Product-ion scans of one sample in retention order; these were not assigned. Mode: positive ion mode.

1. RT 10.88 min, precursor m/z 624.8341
strong (>30%): 226.9510 216.9242
medium (5-30%): 362.9274 287.0485 268.9576 307.9503 488.8813 353.9213 218.9300 559.5225

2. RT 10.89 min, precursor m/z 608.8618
strong (>30%): 200.9525 158.9648
medium (5-30%): 135.0025 226.9549 265.9585 270.9755 201.9583 404.9246 133.9855 243.9492

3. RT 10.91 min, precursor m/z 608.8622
strong (>30%): 200.9528
medium (5-30%): 336.9304 226.9497 135.0019 265.9622 582.8648 338.9405 306.8959 403.1976 339.0431

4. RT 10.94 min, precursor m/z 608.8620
strong (>30%): 336.9281 200.9535
medium (5-30%): 404.9105 270.9748 406.9425 226.9532 268.9397 265.9614 401.9330 606.4250

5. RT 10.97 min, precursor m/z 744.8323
strong (>30%): 200.9535 226.9528 336.9260 404.9183
medium (5-30%): 158.9614 462.8731 335.1770 441.3356 135.0031 430.9021

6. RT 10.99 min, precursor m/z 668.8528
strong (>30%): 226.9525 362.9278
medium (5-30%): 200.9468 533.3735 378.9144 438.2017 197.9842 158.9610 406.9590 161.0791

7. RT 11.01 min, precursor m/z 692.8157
strong (>30%): 226.9531 218.9214 336.9293 200.9523
medium (5-30%): 158.9651 420.8905 430.9052 362.9268 609.8062 265.9610

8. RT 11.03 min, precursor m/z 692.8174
strong (>30%): 226.9527 216.9219 158.9636
medium (5-30%): 362.9366 352.9026 284.9080 294.9341 690.5114 690.5924 287.9218

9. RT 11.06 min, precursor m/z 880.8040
strong (>30%): 226.9539 608.8754 540.8870 472.9052 430.9143 741.8963 294.9372 345.1270
medium (5-30%): 542.9198 744.8615

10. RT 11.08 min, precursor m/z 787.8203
strong (>30%): 226.9518 362.9261
medium (5-30%): 243.9439 430.9120 307.9491 336.9267 566.8741 463.8918 582.8849 379.9067

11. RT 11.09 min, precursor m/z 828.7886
strong (>30%): 226.9534 420.8852
medium (5-30%): 294.9303 158.9669 352.8962 362.9256 265.9590 404.9094 270.9747 488.8591

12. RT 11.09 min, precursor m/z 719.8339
strong (>30%): 226.9518
medium (5-30%): 158.9618 243.9380 379.9174 717.4738 362.9189 381.3035 247.0157 336.9224 615.5345

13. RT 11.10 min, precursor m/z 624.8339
strong (>30%): 226.9510 216.9236 200.9537
medium (5-30%): 410.8704 158.9670 618.4622 423.1149 186.0688 243.9411 511.8409

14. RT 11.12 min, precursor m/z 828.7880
strong (>30%): 226.9526 158.9623 420.8832
medium (5-30%): 362.9281 439.0347 200.9577 195.0935 277.1175 216.9206 268.1208

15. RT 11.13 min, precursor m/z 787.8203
strong (>30%): 226.9538 378.9141
medium (5-30%): 265.9613 379.9190 243.9411 310.9283 446.9471 395.7709 447.1033 242.9312

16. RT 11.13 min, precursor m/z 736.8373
strong (>30%): 226.9518 430.9162
medium (5-30%): 498.8952 432.9120 362.9299 166.0625 430.9945 464.8831 465.2035 328.0627

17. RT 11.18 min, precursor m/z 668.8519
strong (>30%): 226.9516
medium (5-30%): 362.9359 309.1625 230.9370 498.8989 158.9674 434.8852 220.9254 294.9784 277.9264

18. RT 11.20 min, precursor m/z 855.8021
strong (>30%): 226.9538
medium (5-30%): 447.9070 582.8715 430.9116 362.9244 466.8674 416.8904 310.9215 797.7010 294.9365

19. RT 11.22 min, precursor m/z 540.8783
strong (>30%): 200.9539 158.9669
medium (5-30%): 226.9485 260.1998 199.0554 135.0009 270.9769 227.9590 406.9149 197.9731

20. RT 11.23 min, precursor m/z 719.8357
strong (>30%): 226.9519 243.9434 158.9649
medium (5-30%): 362.9237 686.4886 123.0454 309.2015 464.8752 294.9490 298.9090

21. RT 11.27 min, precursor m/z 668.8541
strong (>30%): 226.9524
medium (5-30%): 216.9332 430.9214 134.0179 587.8499 337.9315 498.8965 397.8919 404.9109 228.9521

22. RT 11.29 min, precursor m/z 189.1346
strong (>30%): 149.1200 134.0968
medium (5-30%): 148.1147 174.1102 160.1075 135.1007 93.0650 146.0854 175.1192 120.0787

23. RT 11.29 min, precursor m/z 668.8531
strong (>30%): 226.9505 430.9135
medium (5-30%): 158.9656 227.9619 328.9395 200.9531 277.1808 394.8874 566.8963 90.9798

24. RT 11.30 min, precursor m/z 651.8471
strong (>30%): 226.9534 310.9220 158.9614
medium (5-30%): 349.1992 216.9297 256.9642 293.1407 136.0109 246.1007 107.9674

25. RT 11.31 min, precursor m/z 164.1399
strong (>30%): 135.1045 134.0966 120.0815 149.1203
medium (5-30%): 148.1121 164.1437 136.1095 121.0865 107.0840 108.0805

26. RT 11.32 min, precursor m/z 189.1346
strong (>30%): 149.1201 134.0964
medium (5-30%): 135.1018 148.1151 174.1199 147.0912 93.0721 118.9623 146.0948 173.1051

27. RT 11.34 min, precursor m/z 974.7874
strong (>30%): 498.9010 430.9185 566.8897 362.9238 226.9518 158.9670 634.8883
medium (5-30%): 702.8659 294.9425 567.8841

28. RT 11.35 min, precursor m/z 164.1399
strong (>30%): 135.1046 134.0972
medium (5-30%): 149.1201 148.1156 120.0817 136.1109 94.0690 126.9641
weak (<5%): 121.0903 122.0913

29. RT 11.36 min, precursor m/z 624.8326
strong (>30%): 226.9522 216.9264
medium (5-30%): 226.8971 284.9219 351.1890 200.9561 243.9364 364.9224 420.9138 158.9673

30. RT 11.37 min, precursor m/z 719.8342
strong (>30%): 226.9513
medium (5-30%): 447.9046 430.9149 529.0403 200.9557 379.9311 395.9137 352.9055 362.9671 190.9276

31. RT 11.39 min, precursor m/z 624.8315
strong (>30%): 226.9535 216.9209 158.9644 269.1226
medium (5-30%): 265.1412 200.9553 298.9125 306.1714 230.9284 515.8885

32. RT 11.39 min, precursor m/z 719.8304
strong (>30%): 226.9519
medium (5-30%): 158.9635 420.9117 265.9583 430.9024 475.4085 585.7565 388.3710 242.9360 648.5811

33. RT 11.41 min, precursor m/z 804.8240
strong (>30%): 226.9547 566.9019 498.8946 158.9620 430.9101
medium (5-30%): 598.8333 216.9326 633.4694 670.8205 265.9634

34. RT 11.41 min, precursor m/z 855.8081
strong (>30%): 226.9530 310.9228 158.9683 447.9052 430.9106 515.8849
medium (5-30%): 608.8761 294.9330 446.9033 362.9360

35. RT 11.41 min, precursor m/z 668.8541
strong (>30%): 226.9514 362.9282 430.9100
medium (5-30%): 566.8809 265.9582 394.8919 498.8977 245.9476 512.8499 649.1077

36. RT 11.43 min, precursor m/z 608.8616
strong (>30%): 200.9537 226.9536
medium (5-30%): 270.9873 606.4090 197.9788 273.1074 263.2361 268.9578 336.9338 278.2125

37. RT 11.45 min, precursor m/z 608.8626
strong (>30%): 200.9515
medium (5-30%): 129.9888 226.9510 265.9601 336.9252 158.9633 252.8839 243.9446 298.9291 434.8952

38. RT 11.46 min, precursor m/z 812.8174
strong (>30%): 226.9521 472.9015 540.8884 158.9635 430.9076 608.8817 150.1299 469.9311
medium (5-30%): 129.9885 607.9203

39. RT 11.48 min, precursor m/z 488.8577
strong (>30%): 226.9526 200.9578 216.9237
medium (5-30%): 217.9537 354.9044 159.9694 249.1538 352.8930 218.9214 230.9461

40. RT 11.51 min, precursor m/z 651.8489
strong (>30%): 226.9535 158.9632
medium (5-30%): 394.9013 242.9288 649.4596 265.9613 378.1288 276.9360 311.9445 271.0165

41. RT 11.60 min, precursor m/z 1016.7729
strong (>30%): 226.9505 430.9187 608.8762
medium (5-30%): 540.8948 605.9164 490.8932 336.9427 673.8788 744.8759 158.9717

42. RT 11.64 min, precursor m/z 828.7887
strong (>30%): 226.9533 362.9272 336.9353 404.9292
medium (5-30%): 498.9136 200.9536 158.9675 430.9134 469.9139 610.9090

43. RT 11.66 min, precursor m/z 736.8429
strong (>30%): 226.9540 158.9642
medium (5-30%): 227.9533 362.9296 430.9161 462.8929 200.9585 129.9867 211.0899 420.8918

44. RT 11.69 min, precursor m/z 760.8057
strong (>30%): 226.9527 352.9012 362.9269 404.9196
medium (5-30%): 158.9643 489.8802 472.9178 294.9327 336.9176 291.0815

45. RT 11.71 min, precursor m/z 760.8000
strong (>30%): 226.9525 200.9538 362.9290 354.9020 294.9383 430.9159
medium (5-30%): 352.8972 158.9626 216.9310 420.8852

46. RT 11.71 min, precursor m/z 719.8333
strong (>30%): 226.9543 378.9217
medium (5-30%): 158.9642 336.9196 244.9748 330.8806 430.9221 502.9513 305.2107 240.8988

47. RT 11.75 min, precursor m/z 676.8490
strong (>30%): 404.9176 226.9530 472.9090 336.9290 200.9609 430.9086 362.9334
medium (5-30%): 270.9802 515.8881 379.9204

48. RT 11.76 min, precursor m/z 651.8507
strong (>30%): 226.9521 158.9625 243.9429
medium (5-30%): 333.0675 242.9292 255.9350 327.1699 216.9328 442.1685 310.9327

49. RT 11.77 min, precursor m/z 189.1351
strong (>30%): 134.0969 149.1225
medium (5-30%): 147.1044 173.1075 148.1159 189.1379 161.0746 96.9405 106.9075 146.0931

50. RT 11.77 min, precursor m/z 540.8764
strong (>30%): 200.9559
medium (5-30%): 135.0034 226.9522 270.9787 538.4033 132.9832 441.2119 203.0319 427.1790 538.4191

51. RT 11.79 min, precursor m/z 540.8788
strong (>30%): 200.9526
medium (5-30%): 135.0033 201.9615 204.1106 182.0865 487.3292 282.3006 539.3475 173.0806 497.3862

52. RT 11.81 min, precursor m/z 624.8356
strong (>30%): 226.9533 216.9219 200.9513 336.9232
medium (5-30%): 158.9683 354.8979 218.9244 227.9623 197.0838 437.2279

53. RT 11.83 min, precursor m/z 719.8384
strong (>30%): 226.9508 158.9632
medium (5-30%): 362.9266 446.9072 540.8761 242.9303 336.9395 456.9493 243.9422 228.9486

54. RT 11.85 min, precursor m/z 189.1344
strong (>30%): 134.0977 149.1210 150.1252
medium (5-30%): 173.1079 189.1383 174.1156 148.1134 107.0767 92.0536 161.1094

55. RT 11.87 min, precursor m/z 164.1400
strong (>30%): 134.0966 135.1048 149.1187
medium (5-30%): 164.1426 120.0805 148.1100 150.1229 146.0973 106.0662 130.1227

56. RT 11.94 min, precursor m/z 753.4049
strong (>30%): 685.4333 686.4344 226.9522 709.3860
medium (5-30%): 711.3713 687.4397 710.3795 706.8057 512.8951 265.9713

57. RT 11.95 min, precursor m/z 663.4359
strong (>30%): 551.3315 552.3287 607.3906 226.9520 362.9256 216.9276 495.2622
medium (5-30%): 496.2733 608.3969 661.5182

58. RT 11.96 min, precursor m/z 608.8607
strong (>30%): 200.9535
medium (5-30%): 265.9539 129.9865 226.9522 135.0009 270.9781 378.9153 470.9886 269.9460 227.9576

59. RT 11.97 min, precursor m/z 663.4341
strong (>30%): 607.3937 551.3283 495.2635 608.3952
medium (5-30%): 226.9533 430.9107 552.3336 609.3890 661.5394 216.9260

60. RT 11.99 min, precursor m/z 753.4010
strong (>30%): 685.4353 686.4379
medium (5-30%): 226.9517 711.3674 710.3687 336.9357 709.3760 135.0036 150.9848 311.1958

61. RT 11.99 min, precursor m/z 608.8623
strong (>30%): 200.9534 226.9514
medium (5-30%): 336.9315 268.9331 242.9296 362.9319 329.2139 489.2502 606.4022 158.9639

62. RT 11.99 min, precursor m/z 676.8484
strong (>30%): 200.9520 336.9312 226.9516
medium (5-30%): 404.9094 423.2461 311.0098 252.2707 420.8911 310.9150 407.1035

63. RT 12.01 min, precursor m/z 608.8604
strong (>30%): 200.9530
medium (5-30%): 226.9533 336.9210 158.9611 129.9837 270.9793 265.9686 253.1367 447.9018 135.0074

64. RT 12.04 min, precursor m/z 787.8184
strong (>30%): 226.9506 379.9155 158.9630 430.9172
medium (5-30%): 242.9260 404.9194 378.9113 462.8681 122.0977 514.8930

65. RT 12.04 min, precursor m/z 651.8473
strong (>30%): 226.9515
medium (5-30%): 243.9449 265.9535 113.0635 310.9284 312.9249 362.9238 648.5385 174.9593 352.9012

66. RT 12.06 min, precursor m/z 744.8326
strong (>30%): 226.9541 472.9005 404.9137 362.9239 540.8846 336.9305
medium (5-30%): 430.9153 474.9108 270.9833 338.9320

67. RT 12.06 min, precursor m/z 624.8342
strong (>30%): 216.9241 226.9512 158.9666 434.8963 200.9520 472.9034
medium (5-30%): 362.9280 227.9548 135.0493 90.9779

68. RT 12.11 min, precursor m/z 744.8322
strong (>30%): 540.8901 472.9043 226.9506 404.9155 200.9509 336.9245 474.9360
medium (5-30%): 362.9237 265.9611 723.6283

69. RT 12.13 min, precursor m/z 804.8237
strong (>30%): 226.9517 430.9223
medium (5-30%): 498.9088 499.8900 293.2410 442.2972 90.9721 158.9620 770.8488 634.8732

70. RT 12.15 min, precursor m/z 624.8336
strong (>30%): 226.9510 216.9223 352.9024
medium (5-30%): 158.9634 336.9293 218.9156 227.9547 422.3618 270.9758 357.7898

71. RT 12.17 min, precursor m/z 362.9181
strong (>30%): 158.9646 226.9494
medium (5-30%): 90.9759 142.9371 228.0462 242.0584 268.3005 230.0629 232.0578 249.1857

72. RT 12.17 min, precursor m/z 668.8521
strong (>30%): 226.9512 430.9149 394.8863
medium (5-30%): 362.9273 498.8979 294.9604 557.2882 431.9336 499.1519 158.9619

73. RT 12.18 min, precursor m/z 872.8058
strong (>30%): 226.9516 362.9307
medium (5-30%): 430.9166 265.9585 760.8109 498.9003 566.8956 256.9612 294.9406 285.0825

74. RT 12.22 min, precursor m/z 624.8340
strong (>30%): 226.9512 216.9209
medium (5-30%): 200.9524 158.9633 336.9229 218.9194 353.9231 554.8895 109.0995 285.1058

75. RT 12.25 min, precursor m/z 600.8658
strong (>30%): 226.9529
medium (5-30%): 200.9536 366.9087 294.9412 176.9772 498.8894 192.9177 388.8928 363.9298 597.2907

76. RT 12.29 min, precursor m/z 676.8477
strong (>30%): 336.9279 404.9190 226.9533 265.9620 362.9245 200.9529 472.9069
medium (5-30%): 270.9795 540.8978 474.9266

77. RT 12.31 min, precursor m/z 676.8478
strong (>30%): 226.9542 404.9150 336.9288 200.9522
medium (5-30%): 472.8966 362.9230 270.9821 469.9254 265.9603 540.8927

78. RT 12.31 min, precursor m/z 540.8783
strong (>30%): 200.9522
medium (5-30%): 226.9521 135.0005 226.8125 268.9690 175.0339 201.9580 221.9741 494.2594 174.9575

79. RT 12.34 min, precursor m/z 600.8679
strong (>30%): 226.9546
medium (5-30%): 362.9253 200.9539 430.9139 498.8997 455.0534 436.8648 169.0819 336.9282 598.8718

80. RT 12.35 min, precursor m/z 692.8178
strong (>30%): 226.9527 352.8951
medium (5-30%): 216.9302 200.9552 218.9261 336.9327 337.9313 284.9024 404.9136 430.9224

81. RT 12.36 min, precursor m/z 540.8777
strong (>30%): 200.9530 135.0004
medium (5-30%): 237.1082 129.9886 159.9669 106.9770 201.9587 239.9699 228.9581 507.8008

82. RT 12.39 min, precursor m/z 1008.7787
strong (>30%): 226.9496 430.9034
medium (5-30%): 804.8735 566.8753 174.9390 848.9012 873.8066 270.9862 872.8357 779.3552

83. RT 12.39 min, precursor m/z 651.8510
strong (>30%): 226.9545
medium (5-30%): 243.9440 175.9575 200.9503 648.5652 191.0122 158.9662 106.9523 174.9521 312.1513

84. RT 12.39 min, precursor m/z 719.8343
strong (>30%): 226.9516 158.9605 378.9013
medium (5-30%): 242.9268 362.9221 404.9177 456.9449 379.9255 311.9228 175.0417

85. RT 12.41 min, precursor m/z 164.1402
strong (>30%): 134.0965 135.1038
medium (5-30%): 164.1441 149.1201 148.1126 120.0801 121.0891 120.0982 109.0848 94.0713

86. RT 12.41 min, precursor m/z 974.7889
strong (>30%): 566.8840 430.9126 226.9516 498.9022 634.8715
medium (5-30%): 362.9219 702.8668 158.9616 567.8922 502.8750

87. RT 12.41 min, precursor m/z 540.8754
strong (>30%): 200.9515
medium (5-30%): 201.9528 336.9242 310.9348 476.3020 539.3573 202.9941 158.9664 178.0003 132.9872

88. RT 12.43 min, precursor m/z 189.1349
strong (>30%): 134.0979 149.1207
medium (5-30%): 160.1133 150.1223 135.0997 136.0781 146.1069 148.1139 117.0685 123.9698

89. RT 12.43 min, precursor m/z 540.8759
strong (>30%): 200.9531
medium (5-30%): 226.9515 129.9885 270.9798 539.3566 175.9433 155.0689 158.9645 290.8911 378.9178

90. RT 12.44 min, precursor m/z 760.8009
strong (>30%): 226.9523 354.9023 158.9656 216.9259 218.9223
medium (5-30%): 404.9239 227.9565 340.1725 352.8973 353.9187

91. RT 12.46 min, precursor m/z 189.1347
strong (>30%): 149.1198 134.0963 135.0999 174.1259
medium (5-30%): 135.1259 159.0922 148.1107 128.0605 147.0879 160.1109

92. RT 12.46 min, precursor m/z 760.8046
strong (>30%): 226.9529 420.8886 352.9003 362.9280
medium (5-30%): 158.9655 422.8781 430.9162 634.8787 218.9169 336.9257

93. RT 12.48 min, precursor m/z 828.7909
strong (>30%): 226.9516 420.8892 362.9241 430.9191
medium (5-30%): 219.0722 352.8962 558.8400 284.9181 354.8952 353.9162

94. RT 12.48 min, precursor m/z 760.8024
strong (>30%): 226.9523 216.9264 420.8889 608.8929 422.8821
medium (5-30%): 352.9031 158.9656 362.9294 482.9456 294.9519

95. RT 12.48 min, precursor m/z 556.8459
strong (>30%): 226.9514 158.9651 216.9209
medium (5-30%): 265.9640 200.9528 336.9294 140.9620 362.9248 288.2974 218.9220

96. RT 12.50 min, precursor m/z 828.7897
strong (>30%): 226.9543 430.9123
medium (5-30%): 158.9639 352.8996 362.9261 488.8742 490.8728 294.9372 354.8962 674.8956

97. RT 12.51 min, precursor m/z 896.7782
strong (>30%): 226.9542 362.9258 420.8872 430.9166 158.9647
medium (5-30%): 556.8721 216.9215 200.9487 352.9151 706.8552

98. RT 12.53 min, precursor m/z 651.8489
strong (>30%): 226.9524 243.9462
medium (5-30%): 336.9236 649.4630 106.9485 284.1060 90.9772 465.2324 309.9935 265.9655

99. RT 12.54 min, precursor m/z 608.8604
strong (>30%): 200.9551
medium (5-30%): 226.9545 135.0024 158.9647 336.9279 310.9269 456.8689 129.9888 265.9648 541.4105

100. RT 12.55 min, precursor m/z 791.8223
strong (>30%): 226.9506 158.9641 430.9204 362.9301
medium (5-30%): 515.8928 676.8761 339.0764 614.8455 584.9141 537.5692

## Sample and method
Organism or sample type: Acropora yongei
Instrument: maXis
Study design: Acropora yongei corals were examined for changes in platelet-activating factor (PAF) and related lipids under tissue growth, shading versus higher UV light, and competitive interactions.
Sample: material: coral tissue extract; method: C18 UPLC, positive ESI, maXis Q-TOF; extract: 70% methanol
Study: Coral response to environmental and endogenous stimuli
MassIVE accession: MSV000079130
